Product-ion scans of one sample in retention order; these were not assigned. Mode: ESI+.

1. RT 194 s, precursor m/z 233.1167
153.0725 61
155.0876 61
160.0599 66
163.1147 91
164.0579 60
181.1023 64
183.0951 67
197.1067 64
204.0830 61
205.1648 65
213.0904 81
221.0368 64
222.1093 73
233.1149 999

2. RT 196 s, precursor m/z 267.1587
173.0228 94
173.0627 98
177.1282 90
195.0555 114
198.9215 102
201.0875 118
201.1565 102
203.1174 92
221.1552 96
225.1092 118
226.1016 116
251.2000 96
265.1405 100
267.1569 999

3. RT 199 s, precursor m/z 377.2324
161.0981 61
169.1025 51
170.0122 48
175.1105 81
201.1253 64
209.1186 52
294.1395 57
317.2044 67
333.2015 78
334.2054 80
359.2293 63
375.1719 118
375.2133 201
377.2303 999

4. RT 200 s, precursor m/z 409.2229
181.0847 47
207.1006 43
231.1400 40
237.1060 50
305.1336 57
307.1479 40
321.1238 44
331.1869 45
349.2063 51
351.1797 44
389.1996 64
391.2119 117
407.2025 994
409.2206 999

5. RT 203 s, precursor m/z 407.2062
167.0668 42
211.0909 27
217.1582 23
222.1212 37
287.1614 25
293.1359 46
307.1467 29
318.0889 29
349.1939 25
359.2186 23
370.2218 23
391.2083 29
405.1936 65
407.2036 999

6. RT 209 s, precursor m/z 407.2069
151.0771 75
193.0848 72
209.0600 73
229.1101 76
279.1263 96
285.1570 83
331.1186 77
337.2308 76
363.1763 99
376.2311 88
405.1492 75
405.1870 132
405.2592 141
407.2044 999

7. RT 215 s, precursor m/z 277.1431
138.0648 40
147.1184 37
179.1123 49
193.0648 37
218.9968 38
222.1003 38
233.0630 48
240.1852 39
258.0819 40
259.0131 37
260.1707 38
275.1092 59
275.2000 48
277.1414 999

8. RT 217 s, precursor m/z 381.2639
138.0577 42
158.0242 37
163.1311 37
209.1093 38
216.0999 41
221.0809 39
297.1851 56
311.1552 39
333.1941 52
335.2220 57
379.1730 182
379.2148 115
379.2457 90
381.2620 999

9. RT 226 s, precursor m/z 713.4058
194.9330 76
231.0540 73
243.1024 67
285.0157 73
291.1636 74
361.2199 73
378.2408 94
427.1386 80
428.8762 74
437.1949 999
438.1950 334
439.1999 116
474.2805 86
679.4072 76

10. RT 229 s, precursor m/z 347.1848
111.0524 45
125.0991 39
170.1316 42
199.1553 43
229.0980 44
247.1296 43
266.9330 39
269.1455 43
272.8641 43
277.1382 43
279.0632 49
303.1714 81
345.1627 125
347.1833 999

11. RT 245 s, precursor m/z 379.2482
163.1457 75
167.0742 70
169.1645 71
189.0919 101
197.1230 71
232.0866 75
247.1311 80
279.1193 91
317.2120 72
331.1898 100
353.1591 74
377.1861 101
377.2309 320
379.2433 999

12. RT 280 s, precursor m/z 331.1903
121.1024 58
157.0800 55
197.0758 54
214.1116 62
230.1143 73
253.1087 60
261.1218 58
270.9148 61
288.9235 66
302.0565 67
302.7695 60
313.1732 80
329.1740 58
331.1874 999

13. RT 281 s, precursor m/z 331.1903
147.1160 61
149.1289 73
226.1045 76
230.8863 71
254.1103 80
257.0694 73
261.1379 68
267.1640 63
267.2551 78
273.1404 62
329.0849 87
329.1742 215
329.2399 127
331.1880 999

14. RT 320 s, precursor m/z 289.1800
140.1105 44
149.1358 33
158.1194 33
202.1653 41
220.9294 39
221.0811 34
221.7978 39
230.1989 45
232.2598 35
253.9040 34
273.2176 132
287.1620 57
287.3156 47
289.1794 999

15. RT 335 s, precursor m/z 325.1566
111.0503 76
181.1209 120
185.0255 82
221.1077 76
223.1574 68
238.0555 77
241.0774 76
260.1033 76
267.1963 76
280.1914 73
289.1794 999
322.2338 92
323.2209 192
325.1542 220

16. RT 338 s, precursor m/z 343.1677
110.0333 117
192.1135 95
209.1113 137
218.0875 104
219.1381 115
220.1448 485
235.1349 120
254.1164 97
256.1176 129
261.1490 341
290.1853 106
297.1224 341
307.1888 999
343.1629 868

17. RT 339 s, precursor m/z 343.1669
110.0407 167
191.1036 144
192.1116 177
220.1431 320
249.1490 131
256.1216 139
261.1452 368
297.1245 425
298.1266 179
299.1237 169
307.1874 828
308.1942 261
325.1503 154
343.1637 999

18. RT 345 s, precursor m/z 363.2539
122.0988 109
133.0690 109
203.1429 99
221.1848 95
229.0831 107
233.0728 91
301.1269 101
315.0011 99
332.6924 107
349.2956 109
361.1713 176
361.2015 148
361.2346 330
363.2507 999

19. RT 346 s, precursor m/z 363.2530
137.0608 73
185.0900 82
189.0728 96
247.1468 95
255.0435 80
259.2370 79
273.9629 88
275.2128 77
282.8990 77
299.1989 88
351.9409 87
361.1606 92
361.2313 278
363.2495 999

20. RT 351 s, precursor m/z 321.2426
123.0771 72
135.1154 73
168.9965 82
193.0868 69
201.0293 79
262.8936 72
273.1831 75
279.1030 72
281.0715 64
284.8311 88
303.2124 70
319.1346 126
319.2249 130
321.2408 999

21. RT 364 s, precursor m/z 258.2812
95.0840 42
121.1002 39
133.1033 45
134.9558 37
171.1351 40
180.1339 42
181.0568 41
213.0529 58
215.0883 49
218.0582 45
256.1574 40
256.2751 66
256.2997 217
258.2788 999

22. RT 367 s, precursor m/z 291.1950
137.0961 64
147.0074 69
160.1339 221
201.0266 62
217.1600 62
225.0166 68
253.1816 60
264.2993 75
273.2095 130
289.1562 104
289.1685 77
289.1763 80
289.2174 75
291.1935 999

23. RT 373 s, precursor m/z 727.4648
148.1196 35
199.0984 38
253.1501 34
314.2776 34
364.2644 41
381.1462 38
383.2122 35
420.2571 36
597.1843 38
654.2880 35
710.3763 36
723.5150 52
724.5051 62
727.4602 999

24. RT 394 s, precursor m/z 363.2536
91.0577 789
110.0373 838
131.0969 612
209.1199 677
226.9517 838
229.0764 596
233.0851 999
286.3170 580
317.2007 628
335.0370 628
347.1814 854
361.1581 596
361.2320 967
361.2799 644

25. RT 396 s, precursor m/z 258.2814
86.9814 138
137.1006 64
151.0008 64
151.0501 114
163.1489 79
180.9816 74
197.1288 72
206.0635 100
215.9121 76
228.1079 74
237.9110 88
256.0649 131
256.2620 133
258.2796 999

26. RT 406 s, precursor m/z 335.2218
147.0772 123
223.1261 119
231.1326 157
234.1578 671
235.1300 554
237.1399 115
247.1646 132
263.1625 137
275.1631 999
276.1645 177
317.2077 184
333.1591 150
333.2033 191
335.2197 686

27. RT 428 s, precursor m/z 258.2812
132.9840 75
137.0937 63
140.1116 93
149.1289 62
163.1440 68
167.9220 78
176.9614 65
217.9996 66
219.0970 63
234.8636 86
234.9429 65
240.2690 71
256.2645 102
258.2795 999

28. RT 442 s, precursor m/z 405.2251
165.1226 63
206.1322 78
221.0782 67
235.1316 601
270.9738 65
275.2100 62
307.1941 79
317.2232 66
337.2355 999
338.2390 188
359.2162 216
362.3408 66
403.1714 109
403.2355 105

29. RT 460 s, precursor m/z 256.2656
114.0911 65
120.9799 65
124.9523 46
169.1234 47
188.7777 52
191.1120 52
209.0860 94
214.1206 50
214.9134 65
216.9314 53
225.9760 62
227.8858 56
237.2181 53
256.2656 999

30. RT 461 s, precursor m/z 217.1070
117.0694 90
162.0754 93
169.0172 155
176.9666 70
215.0913 60
217.1070 999

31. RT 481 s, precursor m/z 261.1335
80.0835 66
131.0062 91
143.9779 80
178.1707 77
189.1689 116
199.0647 64
203.0380 71
243.2331 86
245.1084 71
259.0822 136
259.1091 71
259.1161 88
259.2891 107
261.1307 999

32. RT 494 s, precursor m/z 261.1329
136.0887 67
149.0194 59
165.1863 76
187.0614 82
199.1374 80
201.9813 59
257.8195 59
258.2768 67
258.9713 89
259.0807 129
259.1176 198
259.2865 83
259.3205 94
261.1311 999

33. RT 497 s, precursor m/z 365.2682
110.0395 110
149.0935 300
158.9628 149
179.1061 122
193.1200 131
221.9962 108
222.1590 497
223.1611 138
249.1477 263
250.1520 124
263.1624 237
347.2507 205
363.1627 164
365.2675 999

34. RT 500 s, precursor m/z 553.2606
133.0642 47
172.0631 47
186.1560 52
197.9652 44
209.0685 46
212.9656 39
226.9490 73
288.9334 39
295.1677 39
349.8831 45
351.8888 48
524.1719 42
551.3519 224
553.2574 999

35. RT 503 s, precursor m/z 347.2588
102.0600 78
168.1437 80
222.2010 102
224.7776 78
263.2195 96
299.1510 82
301.2061 100
303.2344 381
304.2326 84
305.2422 84
329.2416 110
345.1466 299
345.2384 736
347.2571 999

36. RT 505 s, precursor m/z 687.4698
226.0384 56
226.2479 48
236.1321 52
302.1877 51
345.2412 79
346.2554 56
347.2506 116
348.2618 55
354.7469 49
355.2267 999
356.2341 188
357.2272 203
684.4399 69
685.4667 54

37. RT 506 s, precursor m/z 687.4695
185.1174 95
334.1019 75
345.2386 119
347.2530 487
348.2563 106
355.2287 999
356.2296 323
359.1500 68
370.2441 71
489.3342 71
538.7805 86
551.8586 78
684.4401 206
685.5291 341

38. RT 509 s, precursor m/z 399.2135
128.9524 70
173.0853 78
212.2284 65
263.1547 62
302.2187 69
307.8730 65
311.2779 73
322.0904 66
361.2726 65
363.3226 68
377.2039 88
397.1921 168
397.2180 91
399.2138 999

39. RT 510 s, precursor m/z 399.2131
103.0556 62
150.0877 64
152.0692 62
158.0966 60
171.1400 61
211.0701 66
212.0196 61
265.9742 62
273.8706 67
319.2250 57
364.8144 64
397.1788 61
397.2323 70
399.2116 999

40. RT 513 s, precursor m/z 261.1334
78.9688 76
126.0267 58
187.0559 72
192.9457 70
201.0574 54
215.0473 70
258.2831 56
259.0793 44
259.1168 271
259.1955 90
259.2807 112
261.1313 999

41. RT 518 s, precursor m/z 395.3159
115.0540 86
157.0801 65
191.1753 65
219.2179 67
234.0439 67
247.2068 71
298.8554 67
312.8853 77
318.2167 67
329.8815 73
362.6897 86
392.3145 64
393.2104 761
395.3138 999

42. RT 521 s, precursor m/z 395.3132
140.0006 101
141.9585 134
195.0718 103
200.9952 95
310.1705 172
311.1641 128
313.1709 376
314.1673 182
316.1578 151
331.1838 159
354.2262 106
379.3212 99
393.2072 350
395.3132 999

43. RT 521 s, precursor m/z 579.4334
158.0165 77
173.0826 86
206.2262 80
285.1465 82
301.2112 515
302.2108 183
303.2159 83
339.2287 79
379.1390 120
577.1884 123
577.3403 146
577.3725 156
577.4084 88
579.4326 999

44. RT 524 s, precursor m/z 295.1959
109.1005 67
137.1318 78
149.0230 76
158.9636 99
160.1334 253
161.1387 56
201.1869 63
239.2345 125
251.7546 46
257.2467 999
275.2574 65
293.1430 50
293.2448 142
295.1937 108

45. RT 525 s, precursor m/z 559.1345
199.1092 69
225.0639 69
288.9266 76
291.1974 70
304.1698 86
365.7198 68
446.9294 70
494.0427 70
516.8748 75
519.6158 61
529.3378 68
543.1547 65
557.3396 70
559.1311 999

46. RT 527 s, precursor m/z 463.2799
171.1037 546
189.0837 523
226.9459 407
249.1376 407
277.1743 488
305.2190 476
339.9147 442
364.2142 430
399.2880 546
420.8438 500
460.2856 639
460.7810 999
461.2126 639
461.3793 616

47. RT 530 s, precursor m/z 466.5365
153.1606 65
206.9843 71
239.1526 72
242.2868 79
247.1656 65
248.9680 73
397.2345 76
398.7552 63
413.3446 63
431.2574 72
446.2858 71
463.2610 63
464.1664 63
466.5340 999

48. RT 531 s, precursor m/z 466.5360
129.9873 83
171.0619 85
226.9517 83
242.2834 196
243.2862 79
327.2290 77
355.1964 73
365.1412 79
463.2823 90
463.7888 85
464.2934 167
464.3504 71
464.5091 140
466.5341 999

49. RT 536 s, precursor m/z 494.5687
223.9904 80
226.9510 172
229.1438 89
240.2621 76
254.1830 73
288.9273 73
397.2346 73
463.3009 87
464.2781 73
491.2952 86
491.3365 121
491.7792 92
492.3072 83
494.5656 999

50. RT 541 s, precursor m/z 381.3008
105.0675 90
107.9699 94
109.1029 238
110.1000 90
111.1110 88
176.1016 107
226.9608 92
269.0993 86
314.2097 94
316.2367 132
323.0018 90
340.1751 88
379.1920 150
381.2965 999

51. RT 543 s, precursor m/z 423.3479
90.9399 62
134.9994 61
137.1352 60
224.1331 60
226.9447 56
239.1524 54
288.9210 91
316.2199 63
321.2405 67
349.3987 56
365.3198 60
366.2715 71
420.2584 56
423.3449 999

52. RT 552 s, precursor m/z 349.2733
117.0928 52
129.9941 59
160.1526 55
166.0877 75
173.0119 51
175.1441 53
183.0649 50
247.2373 58
265.9611 59
287.0348 47
296.1665 47
346.3512 46
347.2253 52
349.2728 999

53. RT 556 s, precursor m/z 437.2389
106.9529 81
107.0517 85
165.0968 81
184.8918 188
219.0585 90
229.2003 80
249.1944 107
251.1334 83
262.9580 100
405.3600 92
419.3511 95
421.8654 81
434.2778 83
437.2365 999

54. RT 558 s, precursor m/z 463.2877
149.0948 884
207.0362 688
223.0237 704
373.2107 803
386.2451 770
389.2079 868
413.0621 672
420.6526 704
422.0866 704
423.2445 803
428.2298 704
430.9193 737
459.7313 999
461.1604 999

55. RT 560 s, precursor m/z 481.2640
205.1131 137
226.9549 116
229.2454 118
280.9845 121
311.2007 134
317.1377 134
357.1462 137
363.9218 124
398.2308 160
454.4756 126
478.3108 126
478.5288 121
479.4217 113
481.2617 999

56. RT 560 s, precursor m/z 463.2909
179.1068 384
186.0854 353
198.9576 407
215.0648 330
235.1744 400
243.1147 377
327.1069 315
330.9770 338
378.1827 484
394.2217 423
460.8067 369
461.0630 369
461.2084 369
463.2902 999

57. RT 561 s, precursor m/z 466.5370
201.0123 66
222.0111 81
262.9247 79
270.3155 137
282.0499 81
393.2622 72
428.2871 61
459.7822 70
463.1897 75
463.2741 128
463.7790 163
464.3059 61
464.7845 61
466.5351 999

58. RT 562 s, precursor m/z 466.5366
129.9875 60
192.9514 72
213.0296 74
226.9492 65
282.0534 61
301.0818 58
325.1592 52
331.1548 60
381.1574 72
463.2764 61
463.7697 129
464.2699 71
464.7473 61
466.5345 999

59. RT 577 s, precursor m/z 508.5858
156.0688 95
205.0819 88
255.2852 81
269.1486 97
272.7817 90
304.9063 81
325.1841 115
339.0605 99
367.2326 81
437.2363 129
441.2789 93
458.5155 92
506.3414 97
508.5826 999

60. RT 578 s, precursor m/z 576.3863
207.1019 113
226.9521 150
295.2977 127
304.1457 113
375.9375 107
435.2222 123
439.7764 140
565.3871 133
573.3428 226
573.9141 300
574.3215 111
574.4094 248
574.8389 199
576.3857 999

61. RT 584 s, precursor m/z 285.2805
91.0540 188
131.0994 188
133.0862 224
174.1580 229
195.1776 184
224.0411 202
243.1303 229
245.0364 246
245.8907 224
253.1781 202
264.9012 184
268.2970 184
283.1004 197
285.2798 999

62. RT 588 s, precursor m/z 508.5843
213.0757 95
247.1372 82
247.2092 99
263.9105 80
306.8946 110
321.8616 78
361.0606 82
401.9406 80
436.7425 93
437.2417 156
447.2488 97
505.2485 80
506.8112 80
508.5806 999

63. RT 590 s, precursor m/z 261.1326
165.0893 52
189.1579 63
244.8653 52
259.0822 66
259.2858 153
261.1315 999

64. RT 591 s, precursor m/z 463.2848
124.9455 191
128.9956 161
158.9664 299
171.0961 195
219.0884 184
385.2366 149
388.3052 153
426.2479 145
431.3407 214
437.2344 165
443.3398 172
460.2875 168
460.7730 207
463.2910 999

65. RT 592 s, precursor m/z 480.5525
119.0874 92
177.1073 87
213.1172 94
227.2526 73
228.2680 185
242.2876 79
256.3109 85
343.0751 94
347.8581 73
422.2100 85
441.2939 73
477.3599 83
480.5519 999

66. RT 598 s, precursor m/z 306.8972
70.9653 57
138.9050 68
160.1297 57
175.1487 51
183.0646 57
195.2159 65
216.9039 54
238.9028 55
259.1114 58
261.1529 69
304.2929 62
305.1569 999
305.2437 35

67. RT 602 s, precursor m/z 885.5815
226.9533 47
301.1458 51
410.4671 71
413.2643 293
414.2654 53
494.5608 95
495.2971 999
495.5705 98
496.3025 269
497.3048 60
499.4236 36
744.5233 38
795.9063 41
885.5759 96

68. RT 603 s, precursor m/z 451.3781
183.0973 78
223.1322 87
251.1583 89
284.0350 109
284.2632 71
301.1353 89
339.7090 84
365.2097 84
413.2634 542
414.2651 82
419.2486 80
448.7822 105
449.3600 71
451.3738 999

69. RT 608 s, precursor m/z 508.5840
227.1259 90
231.0870 78
252.8770 67
253.7639 83
257.0974 75
288.9194 73
306.8916 119
344.7973 78
356.2286 88
363.3521 70
458.8344 78
485.8177 73
505.3787 80
508.5792 999

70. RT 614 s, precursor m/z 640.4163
214.1169 275
226.9518 432
252.8959 303
296.9136 269
304.9753 314
331.1938 320
365.1525 247
388.0180 247
422.8954 252
438.2743 247
547.3645 264
569.3210 387
585.7351 297
640.4133 999

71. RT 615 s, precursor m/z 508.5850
184.8898 60
235.1620 59
256.3004 67
284.2968 54
301.1608 55
327.1931 56
381.1762 55
385.0835 58
437.2225 71
441.3028 56
463.0734 56
506.3273 63
506.5826 77
508.5793 999

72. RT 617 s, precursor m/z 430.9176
135.0899 59
149.0243 63
155.0300 60
158.9643 249
226.9514 999
227.9508 75
294.9398 96
320.8607 91
415.2579 104
416.2586 74
428.2294 60
428.3338 54
429.1870 65
429.3192 210

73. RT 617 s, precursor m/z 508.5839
164.0552 66
227.2011 60
240.9259 90
270.3210 131
284.3073 64
359.8861 66
360.2298 67
379.8685 59
399.7498 74
422.2090 64
505.5760 79
506.2565 66
506.5890 149
508.5807 999

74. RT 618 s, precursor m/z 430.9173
122.1030 60
155.0298 70
158.9646 171
188.1243 57
226.9521 999
295.9715 55
362.9280 67
365.1094 49
397.7383 51
428.2372 85
428.2811 77
429.2400 76
429.2917 99
429.3218 143

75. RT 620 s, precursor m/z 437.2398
135.0804 83
184.8902 74
185.8828 76
301.1399 98
301.1848 74
307.1061 83
320.8661 102
371.1440 68
377.2925 70
405.3192 74
421.3252 77
434.7316 77
435.3335 70
437.2357 999

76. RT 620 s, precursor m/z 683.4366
226.9567 166
229.1366 119
242.8135 125
288.1925 113
343.2357 115
414.9480 111
430.9077 127
442.8695 109
597.3015 121
680.4574 123
681.3165 181
681.4037 125
681.4506 136
683.4328 999

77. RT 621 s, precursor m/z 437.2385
129.9919 81
184.8872 102
208.1484 69
252.2762 101
285.1768 83
287.1935 76
296.8659 79
298.3422 71
320.8654 125
394.7789 90
405.3316 134
434.1346 86
434.2508 88
437.2342 999

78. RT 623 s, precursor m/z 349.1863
129.9831 63
216.9167 58
218.1790 62
226.9554 70
239.8893 66
307.1454 66
324.9335 58
347.1414 70
347.2121 57
349.1830 999

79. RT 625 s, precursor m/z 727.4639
145.1095 77
158.9643 109
189.0786 86
226.9540 116
252.8795 115
320.8625 117
349.1952 72
350.1964 84
430.9070 110
499.4064 65
592.8156 84
725.2366 72
725.4081 81
727.4573 999

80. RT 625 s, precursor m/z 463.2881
127.1485 209
149.0220 334
158.9628 351
158.9865 226
177.1044 213
226.9497 999
275.1686 205
390.8745 242
393.2026 234
415.2129 242
419.3108 238
452.2379 234
460.7918 305
461.2923 209

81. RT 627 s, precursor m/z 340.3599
171.1735 55
321.1616 47
322.9618 61
338.2975 62
338.3488 54
340.3559 999

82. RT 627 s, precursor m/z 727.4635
207.0955 83
226.9501 150
227.0083 86
252.8792 174
258.8968 84
289.1456 84
299.1224 94
320.8580 93
418.8648 81
430.9169 88
447.2691 134
544.9266 88
659.4995 84
727.4572 999

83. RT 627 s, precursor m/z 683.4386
146.0311 106
158.9639 82
185.1223 80
251.0916 80
302.2180 98
327.2284 80
328.9696 80
340.3506 91
352.8292 93
442.2869 89
587.8508 95
613.3245 126
664.7112 87
683.4319 999

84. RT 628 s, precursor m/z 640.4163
158.9652 205
169.0502 138
200.9580 141
207.9527 138
226.9545 241
228.9525 147
288.9325 138
437.1601 136
502.0228 138
557.2562 160
637.3511 136
638.3182 210
638.4087 180
640.4088 999

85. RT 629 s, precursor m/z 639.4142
110.1083 69
200.1185 75
227.9633 73
282.3203 69
311.2906 81
328.3280 72
369.2363 70
375.1964 72
514.2850 73
569.3018 89
569.3334 107
635.4952 79
637.3624 151
639.4060 999

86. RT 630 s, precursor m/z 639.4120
128.1536 127
129.0519 96
158.9575 97
165.0149 111
209.0942 97
226.9520 86
311.1445 103
366.1158 90
569.3174 121
570.2988 94
636.4575 90
637.3829 151
637.8760 88
639.4059 999

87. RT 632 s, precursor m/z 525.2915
122.0986 81
184.8873 168
252.8771 127
267.9676 89
269.1123 107
271.3206 80
320.8557 80
388.8479 259
481.3625 85
488.3128 83
522.5952 536
523.5955 232
523.6442 81
525.2892 999

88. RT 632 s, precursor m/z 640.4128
127.0385 354
226.9471 430
229.0675 333
265.9677 305
441.2970 333
454.3311 298
472.9200 319
508.8518 298
563.8825 291
567.3046 347
569.3135 638
570.3069 520
638.2963 298
640.4107 999

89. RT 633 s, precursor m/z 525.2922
108.0794 141
165.0914 80
184.8895 133
259.0764 87
318.8691 80
358.7233 78
377.3040 95
455.7487 83
459.2820 78
522.5977 474
523.3342 97
523.4196 87
523.5951 210
525.2851 999

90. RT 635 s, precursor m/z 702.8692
158.9666 510
223.1331 135
226.9499 795
362.9228 375
371.1134 121
388.8457 119
419.3156 125
430.9113 999
431.9144 159
498.9003 193
566.8922 332
634.8810 143
699.3978 230
699.4452 121

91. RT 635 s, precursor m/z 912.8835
226.9507 215
227.9542 100
355.2301 69
362.9231 66
401.8727 65
408.9898 65
441.2997 178
469.9263 73
493.5779 65
494.5644 999
495.5678 281
496.5633 69
552.7559 69
909.6089 70

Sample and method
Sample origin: Cyanobacteria
Mass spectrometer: maXis
Preparation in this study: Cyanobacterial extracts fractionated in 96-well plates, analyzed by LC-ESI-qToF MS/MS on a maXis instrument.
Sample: method: LC-ESI-qToF MS/MS, maXis
Dataset: Cyanobacteria
